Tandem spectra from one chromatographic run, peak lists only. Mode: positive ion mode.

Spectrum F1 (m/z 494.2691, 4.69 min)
# M (4–15 %)
400.182; 213.082; 113.080
# S (15–50 %)
491.756; 271.914; 133.089; 217.131; 332.167; 256.169
# Vs (> 50 %)
494.269

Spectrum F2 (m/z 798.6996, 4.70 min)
# S (15–50 %)
227.102; 155.082; 467.306; 187.075; 104.064; 112.085; 243.131; 169.130
# Vs (> 50 %)
129.102; 226.114

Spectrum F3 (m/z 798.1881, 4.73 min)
# S (15–50 %)
242.117; 204.100; 226.119; 169.097; 582.356; 430.191; 339.198
# Vs (> 50 %)
129.104; 227.100; 199.107

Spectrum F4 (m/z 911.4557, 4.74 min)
# S (15–50 %)
551.322; 199.107; 227.105; 315.208; 169.135; 226.122; 357.206; 242.183; 566.372
# Vs (> 50 %)
129.100

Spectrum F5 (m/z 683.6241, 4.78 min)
# S (15–50 %)
155.080; 199.108; 227.104; 242.186; 230.150; 226.118; 169.133; 304.166
# Vs (> 50 %)
136.075; 129.102

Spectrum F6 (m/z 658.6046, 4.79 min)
# S (15–50 %)
120.081; 157.088; 336.154; 258.160; 565.294; 195.093; 155.081
# Vs (> 50 %)
129.102; 199.109; 227.103

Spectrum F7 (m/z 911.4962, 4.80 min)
# S (15–50 %)
227.105; 242.184; 172.109; 136.078; 199.109; 355.192; 397.177; 169.133; 727.361
# Vs (> 50 %)
129.101

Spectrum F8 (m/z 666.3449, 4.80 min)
# S (15–50 %)
227.102; 622.025; 120.082; 155.079; 226.157; 469.238; 213.087; 427.191; 229.120
# Vs (> 50 %)
129.102

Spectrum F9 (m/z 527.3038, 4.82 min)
# S (15–50 %)
144.075; 155.100; 102.066; 226.156; 201.122; 110.070; 188.096; 120.076
# Vs (> 50 %)
133.087; 177.113

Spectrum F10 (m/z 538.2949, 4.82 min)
# M (4–15 %)
133.086; 535.287; 201.116; 144.077; 535.784; 322.128; 536.278; 136.077
# S (15–50 %)
177.113
# Vs (> 50 %)
538.294

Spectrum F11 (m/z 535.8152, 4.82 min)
# S (15–50 %)
213.084; 265.171; 427.182; 221.033
# Vs (> 50 %)
133.086; 129.102; 144.074; 166.088; 120.079; 195.112

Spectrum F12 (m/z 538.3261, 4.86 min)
# S (15–50 %)
175.094; 120.083; 146.095; 124.078; 221.138; 229.121; 111.071
# Vs (> 50 %)
133.086; 177.111; 102.066

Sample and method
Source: Homo sapiens
Acquired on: maXis
Method: aqueous extract, maXis
Material: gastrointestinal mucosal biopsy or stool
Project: Human dataset
